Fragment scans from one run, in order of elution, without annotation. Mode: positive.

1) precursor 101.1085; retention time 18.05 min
55.0575, Intensität 15
56.0611, Intensität 29
59.0633, Intensität 29
60.0471, Intensität 2
83.0877, Intensität 2
84.0906, Intensität 34
101.1111, Intensität 100

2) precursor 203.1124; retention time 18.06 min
82.9987, Intensität 100
101.0089, Intensität 75
101.9506, Intensität 6
101.9666, Intensität 4
102.0922, Intensität 5
125.0128, Intensität 4
143.0167, Intensität 14
143.0548, Intensität 86
161.0620, Intensität 5
161.0963, Intensität 5
161.9694, Intensität 5
173.1061, Intensität 5
186.1119, Intensität 5
203.1116, Intensität 38

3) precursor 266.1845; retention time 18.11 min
123.0578, Intensität 21
126.0934, Intensität 21
141.0985, Intensität 26
165.0023, Intensität 36
165.1078, Intensität 24
165.1350, Intensität 33
182.0545, Intensität 22
182.0973, Intensität 25
182.1220, Intensität 30
183.1831, Intensität 77
224.0969, Intensität 33
224.1381, Intensität 44
249.1411, Intensität 29
266.1882, Intensität 100

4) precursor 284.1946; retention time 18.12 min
84.0799, Intensität 20
88.0772, Intensität 23
88.1150, Intensität 82
100.1137, Intensität 23
114.9604, Intensität 32
138.9658, Intensität 40
142.0904, Intensität 21
199.1818, Intensität 19
201.1576, Intensität 27
225.1243, Intensität 19
239.1415, Intensität 100
239.1563, Intensität 29
242.1457, Intensität 27
267.1404, Intensität 27

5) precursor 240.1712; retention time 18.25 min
84.0822, Intensität 9
85.0412, Intensität 47
127.0869, Intensität 100
149.0227, Intensität 5
155.1194, Intensität 5
158.0130, Intensität 7
180.9780, Intensität 19
181.0957, Intensität 6
195.1228, Intensität 9
198.0885, Intensität 14
198.1238, Intensität 13
198.1574, Intensität 6
223.1172, Intensität 12
240.1703, Intensität 59

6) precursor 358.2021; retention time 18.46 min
98.9765, Intensität 5
229.0430, Intensität 5
256.9640, Intensität 100
297.9883, Intensität 5
313.1452, Intensität 4
341.0938, Intensität 86
358.1999, Intensität 12

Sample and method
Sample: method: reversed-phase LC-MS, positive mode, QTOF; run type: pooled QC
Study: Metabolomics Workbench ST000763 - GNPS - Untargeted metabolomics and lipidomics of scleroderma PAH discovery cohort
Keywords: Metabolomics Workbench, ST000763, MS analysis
